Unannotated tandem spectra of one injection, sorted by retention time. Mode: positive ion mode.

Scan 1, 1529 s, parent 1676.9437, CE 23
181.6340|480
187.6860|527
202.0894|999
215.9283|541
228.9624|750
245.2338|625
255.1707|587
377.8450|571
730.4960|631

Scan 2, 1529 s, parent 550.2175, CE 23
64.3686|788
87.1326|776
88.3807|778
97.4840|756
105.6181|805
121.3105|788
121.7383|992
178.7720|864
229.6062|809
265.0652|838
274.5669|920
409.2221|999

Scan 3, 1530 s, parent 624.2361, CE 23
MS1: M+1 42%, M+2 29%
88.9021|195
88.9782|211
108.9206|197
156.9639|200
203.0851|999
294.3458|201
491.9429|217
615.3140|276

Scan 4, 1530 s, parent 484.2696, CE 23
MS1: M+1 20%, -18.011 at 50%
228.9672|410
338.8973|323
471.7437|353
484.2755|999

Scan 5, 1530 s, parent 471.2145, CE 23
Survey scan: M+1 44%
53.9493|114
67.0607|113
90.8646|124
305.9018|127
319.8116|149
347.3940|123
471.2149|999

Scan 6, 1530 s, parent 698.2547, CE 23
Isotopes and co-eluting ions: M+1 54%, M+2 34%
157.8364|847
174.1357|823
221.0843|921
299.8757|918
384.1071|868
385.1981|999
409.2998|948
645.8353|783
649.4798|959

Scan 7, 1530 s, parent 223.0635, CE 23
60.9237|159
202.0896|260
223.0637|999

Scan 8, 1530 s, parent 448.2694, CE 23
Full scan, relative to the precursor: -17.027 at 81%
52.0640|392
228.9576|855
228.9724|999
236.7539|369
317.2302|394

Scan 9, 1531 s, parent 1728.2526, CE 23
157.0119|797
158.3131|819
181.3535|736
218.1349|767
282.4622|890
286.0398|964
337.6133|857
500.2311|862
562.9439|841
606.2401|849
708.8324|778
829.4221|818
974.8431|867
993.2019|879
1388.2085|937
1421.2938|921
1515.4464|905
1685.1995|999

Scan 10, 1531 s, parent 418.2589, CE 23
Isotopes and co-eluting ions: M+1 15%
58.8243|868
59.2531|742
76.6127|999
108.9854|765
130.5163|795
131.3021|867
265.9505|862
292.2496|859

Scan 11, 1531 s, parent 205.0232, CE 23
49.9700|84
60.0139|103
69.0422|81
88.9783|148
129.0870|81
158.9812|88
202.0896|159
203.2398|98
205.0231|999

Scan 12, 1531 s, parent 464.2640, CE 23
76.0118|816
101.0635|872
166.9281|999
219.2192|785
225.9944|763
290.7553|881
294.3607|870
457.8260|915

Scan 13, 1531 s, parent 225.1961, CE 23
52.0453|118
60.0142|121
78.0919|131
78.9911|109
88.0102|106
96.9314|119
106.9768|106
124.0483|112
126.1333|104
161.0340|109
225.1959|999

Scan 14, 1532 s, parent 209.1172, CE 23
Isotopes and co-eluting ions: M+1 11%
135.0804|641
209.1172|999

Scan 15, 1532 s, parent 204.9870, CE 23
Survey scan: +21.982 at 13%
88.9784|248
100.1216|95
204.9869|999

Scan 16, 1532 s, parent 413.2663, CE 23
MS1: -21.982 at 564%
62.0821|342
87.1048|286
94.1270|269
106.0540|261
202.0895|616
294.8979|286
413.2664|999

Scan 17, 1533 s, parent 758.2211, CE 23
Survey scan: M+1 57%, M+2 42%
80.9478|95
149.0449|97
167.0556|127
221.0851|151
225.0434|105
228.9696|101
239.0956|219
281.0509|331
295.1035|74
299.0613|999
341.0194|94
355.0696|538
359.0288|424
415.0363|499
429.0886|637
503.1072|576
519.4698|65
758.2151|63

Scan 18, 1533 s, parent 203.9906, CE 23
88.9783|184
203.9905|999

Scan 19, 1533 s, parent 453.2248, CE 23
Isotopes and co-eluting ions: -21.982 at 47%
51.8492|226
60.4972|214
63.7017|190
64.5952|199
80.7871|201
90.4567|212
114.2830|225
134.4705|233
158.2728|224
368.3652|226
383.6693|215
453.2235|999

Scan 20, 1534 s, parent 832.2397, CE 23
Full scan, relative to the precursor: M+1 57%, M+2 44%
123.9850|71
125.9034|72
202.0894|173
202.8717|74
215.0748|74
221.0852|187
239.0952|84
281.0522|103
291.8154|89
299.0617|240
355.0693|999
415.0370|182
429.0882|133
475.5787|87
503.1083|120
775.1396|90

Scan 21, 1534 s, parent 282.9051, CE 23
51.9049|903
61.9928|999
92.8959|912
100.9301|947
241.2289|964

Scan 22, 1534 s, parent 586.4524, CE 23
69.1022|894
78.9903|816
133.9980|866
188.9456|999
384.1338|993
474.6965|973

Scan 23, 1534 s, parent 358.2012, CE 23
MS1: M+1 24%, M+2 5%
56.0442|999
70.0771|865
92.0625|859
109.9447|940
162.0163|826
162.9736|833
310.0314|853
358.2036|881

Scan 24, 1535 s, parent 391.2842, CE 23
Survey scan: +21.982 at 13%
51.5263|898
62.5312|993
67.5233|887
69.3981|939
71.3430|875
107.4608|899
124.6252|999
220.0207|992
228.9638|940
346.2159|925

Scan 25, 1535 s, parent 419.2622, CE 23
50.0002|715
88.9786|779
104.0509|999
139.9320|760
143.9922|779
372.9660|759

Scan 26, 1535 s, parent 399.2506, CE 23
59.0061|925
69.9422|975
217.2780|999

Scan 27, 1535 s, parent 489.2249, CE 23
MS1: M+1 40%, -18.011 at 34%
88.9785|53
97.8533|56
202.0897|101
278.8031|51
343.1895|50
351.9372|50
385.9792|52
440.9850|53
489.2246|999

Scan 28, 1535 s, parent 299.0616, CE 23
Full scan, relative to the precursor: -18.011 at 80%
68.0942|220
88.0082|214
90.8599|181
92.0698|193
116.0191|206
202.0896|366
228.9638|999
228.9776|321
266.8910|198

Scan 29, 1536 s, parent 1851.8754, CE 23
188.8086|297
228.9728|999
229.9430|306
279.8961|317
293.4824|312
376.1241|373
528.7413|317
575.4752|373
577.3422|338
780.4222|331
851.9812|328

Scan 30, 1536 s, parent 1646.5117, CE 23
153.3519|478
191.0271|545
202.0895|999
206.3133|473
246.8920|497
401.0085|704
452.8593|599

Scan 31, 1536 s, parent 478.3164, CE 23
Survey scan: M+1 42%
59.9855|974
70.9052|968
80.0197|860
121.9993|981
126.1499|903
127.0491|999
239.7961|975

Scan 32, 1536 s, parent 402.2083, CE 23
85.0768|678
104.1133|607
228.9654|999
347.3289|632
386.8497|665

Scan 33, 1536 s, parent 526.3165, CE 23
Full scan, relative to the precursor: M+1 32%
88.8922|808
109.9392|941
148.0787|999
224.7696|863
318.3861|964

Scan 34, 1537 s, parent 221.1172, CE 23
90.9768|190
113.0040|50
135.9101|44
145.0429|41
221.1171|999

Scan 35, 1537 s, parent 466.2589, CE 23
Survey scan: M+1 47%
53.0255|513
74.0438|533
93.9120|488
115.1008|463
172.9267|527
202.0895|999

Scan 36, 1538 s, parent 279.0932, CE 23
77.9206|63
133.0278|72
194.7746|70
279.0934|999

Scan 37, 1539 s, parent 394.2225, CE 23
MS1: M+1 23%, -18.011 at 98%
52.2080|225
61.6632|235
96.7237|250
131.2185|256
202.0781|999
249.8371|252
308.8943|235

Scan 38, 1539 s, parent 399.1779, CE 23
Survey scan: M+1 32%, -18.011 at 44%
88.9782|27
162.9062|19
202.0778|141
228.9726|24
330.0552|26
399.1779|999

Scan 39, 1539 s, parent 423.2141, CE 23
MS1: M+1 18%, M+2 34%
88.9777|59
187.0751|50
202.0781|260
203.0852|49
272.7683|52
358.9980|58
423.2150|999

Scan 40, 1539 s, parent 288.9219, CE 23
68.9657|160
90.9768|287
104.9269|191
109.0100|163
113.0637|174
129.1165|189
180.0964|176
187.8901|184
202.0783|999
203.0823|209
220.9340|308
228.9668|205

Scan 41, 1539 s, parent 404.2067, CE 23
51.0791|164
77.1021|153
81.8912|141
110.0482|151
202.0781|999

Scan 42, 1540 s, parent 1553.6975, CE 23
160.7120|216
168.4308|237
202.0778|999
225.5056|218
310.9605|230
324.2518|236
439.4370|235
581.2935|234
976.2854|241
1046.2404|240
1116.4131|259
1266.9894|290
1405.4279|300

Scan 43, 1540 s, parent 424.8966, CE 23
59.9300|139
67.9710|173
117.0215|139
202.0777|999
240.9036|151
347.9359|158
381.4714|175

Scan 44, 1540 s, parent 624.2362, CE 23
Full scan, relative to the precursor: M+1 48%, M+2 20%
90.9417|195
101.9155|198
127.9987|190
202.0773|999
207.9467|244
251.1977|190
293.1870|186
407.1896|207
528.1122|217

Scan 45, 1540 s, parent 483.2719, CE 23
61.9504|160
85.1013|151
110.9283|148
202.0777|999
203.0818|135
203.7837|126
228.9617|199
228.9745|148

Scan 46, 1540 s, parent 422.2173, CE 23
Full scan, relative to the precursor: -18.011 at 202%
53.0432|113
152.0186|130
192.1361|137
202.0779|999
222.2537|119
228.9687|552
242.9907|133
340.2922|117
371.9865|116
413.9465|124

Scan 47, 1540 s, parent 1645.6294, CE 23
160.5212|153
168.1830|157
202.0780|999
209.1058|161
219.1490|172
223.4823|229
228.9616|204
355.8098|159
528.0432|187
533.5132|183
637.4539|179
869.6931|175

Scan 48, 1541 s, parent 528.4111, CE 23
71.0756|140
89.0599|165
202.0775|999
230.1340|142
414.7559|120

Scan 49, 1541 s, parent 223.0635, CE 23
60.0915|126
65.9877|138
150.9108|121
150.9700|123
223.0633|999

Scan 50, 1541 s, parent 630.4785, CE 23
67.0029|867
78.0330|776
111.8567|952
168.9610|999
213.2604|953
215.7739|965
220.1067|763
228.9645|892

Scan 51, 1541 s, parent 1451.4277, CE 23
240.2305|999
293.1013|866
349.8885|721
492.5266|859
514.3734|892
662.0256|707
688.3292|772
1102.9795|762

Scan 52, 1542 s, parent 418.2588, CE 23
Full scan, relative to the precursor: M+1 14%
235.9687|837
339.8918|828
391.9695|999
409.1748|993
412.2819|887

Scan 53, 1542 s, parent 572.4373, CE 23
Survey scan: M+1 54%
86.0964|749
111.9326|681
139.9062|787
310.2446|640
370.7672|783
402.2763|694
555.4108|999

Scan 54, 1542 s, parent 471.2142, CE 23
215.1219|133
216.9895|145
228.9588|184
228.9715|326
387.1654|135
471.2145|999

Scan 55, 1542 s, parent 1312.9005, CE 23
302.0012|956
319.9814|984
346.2673|963
396.7682|797
511.4321|999
1050.8265|933

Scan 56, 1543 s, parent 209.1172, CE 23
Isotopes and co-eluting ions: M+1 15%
135.0805|803
209.1172|999

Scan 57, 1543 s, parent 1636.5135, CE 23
152.5957|999
159.6333|957
170.2797|879
247.2140|810

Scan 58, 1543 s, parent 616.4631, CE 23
265.0695|808
266.4035|999
309.5755|896
522.0401|873
616.4686|921

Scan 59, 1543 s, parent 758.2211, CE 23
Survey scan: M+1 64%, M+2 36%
117.1601|59
149.0448|132
167.0556|96
202.0894|89
221.0851|144
225.0435|100
226.1081|58
228.9702|61
239.0951|191
281.0511|438
295.1033|131
299.0615|999
355.0693|499
355.0934|65
359.0284|349
415.0364|422
429.0888|639
503.1072|660

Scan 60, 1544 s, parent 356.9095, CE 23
51.9812|438
84.0252|422
221.1118|513
228.9661|999

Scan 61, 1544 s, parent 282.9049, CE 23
50.1168|782
50.7825|752
51.4747|739
67.6464|916
91.5207|943
95.9031|864
102.7425|999
106.6719|876
196.7927|770
224.5728|868

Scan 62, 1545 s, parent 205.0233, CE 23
58.0439|77
58.9944|95
88.9785|114
205.0233|999

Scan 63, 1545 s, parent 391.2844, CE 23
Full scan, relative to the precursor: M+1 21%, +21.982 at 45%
50.9070|695
54.9509|749
89.9317|739
132.1322|878
253.2255|894
332.9826|999

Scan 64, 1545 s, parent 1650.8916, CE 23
172.0789|467
202.0895|999
267.4521|562
889.0138|629
1566.8892|706

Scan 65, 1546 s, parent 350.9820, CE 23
199.2417|520
202.0895|999
205.0595|482
282.9048|789

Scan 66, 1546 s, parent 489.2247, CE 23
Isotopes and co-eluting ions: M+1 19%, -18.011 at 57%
72.0521|55
95.0817|57
104.9636|49
119.9783|55
135.0611|52
489.2248|999

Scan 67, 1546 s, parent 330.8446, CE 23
110.9134|999
197.2331|981
313.0157|950
321.9498|907

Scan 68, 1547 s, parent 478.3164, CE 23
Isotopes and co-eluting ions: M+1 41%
108.0941|912
191.8846|865
244.2102|981
438.4210|999

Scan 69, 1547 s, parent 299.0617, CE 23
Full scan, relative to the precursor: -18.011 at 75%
91.8937|660
138.0087|614
228.9687|686
299.0623|999

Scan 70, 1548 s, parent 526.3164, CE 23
76.0553|272
208.2421|280
228.9688|999
399.1649|271
430.1348|284
458.2833|280
474.1489|304

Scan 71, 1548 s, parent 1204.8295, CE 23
202.0894|999
278.9922|603
328.9925|521
624.3245|585

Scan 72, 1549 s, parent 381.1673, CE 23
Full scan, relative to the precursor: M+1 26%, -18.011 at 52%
66.9061|75
128.9114|66
228.9668|81
278.1609|69
381.1672|999

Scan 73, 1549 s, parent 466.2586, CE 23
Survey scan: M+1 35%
137.0233|550
159.9148|541
202.0894|999
217.8984|574
227.7977|575
320.6668|572

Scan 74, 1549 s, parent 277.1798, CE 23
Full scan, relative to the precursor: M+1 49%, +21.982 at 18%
73.8865|67
133.9662|67
215.2675|65
277.1798|999

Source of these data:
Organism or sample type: Homo sapiens
Mass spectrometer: Thermo Orbitrap Exploris 240
Preparation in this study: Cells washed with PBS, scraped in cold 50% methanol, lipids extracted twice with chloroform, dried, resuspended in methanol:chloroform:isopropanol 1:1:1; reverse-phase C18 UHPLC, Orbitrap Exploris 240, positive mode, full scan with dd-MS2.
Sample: strain: HFF-hTERT fibroblasts; treatment: HCMV infection (TB40/E-GFP); time: 48 hours post infection; material: cultured fibroblast cells; chromatography: Reversed phase; Phenomenex Kinetex C18 (100 x 2.1mm,2.6um)
Title: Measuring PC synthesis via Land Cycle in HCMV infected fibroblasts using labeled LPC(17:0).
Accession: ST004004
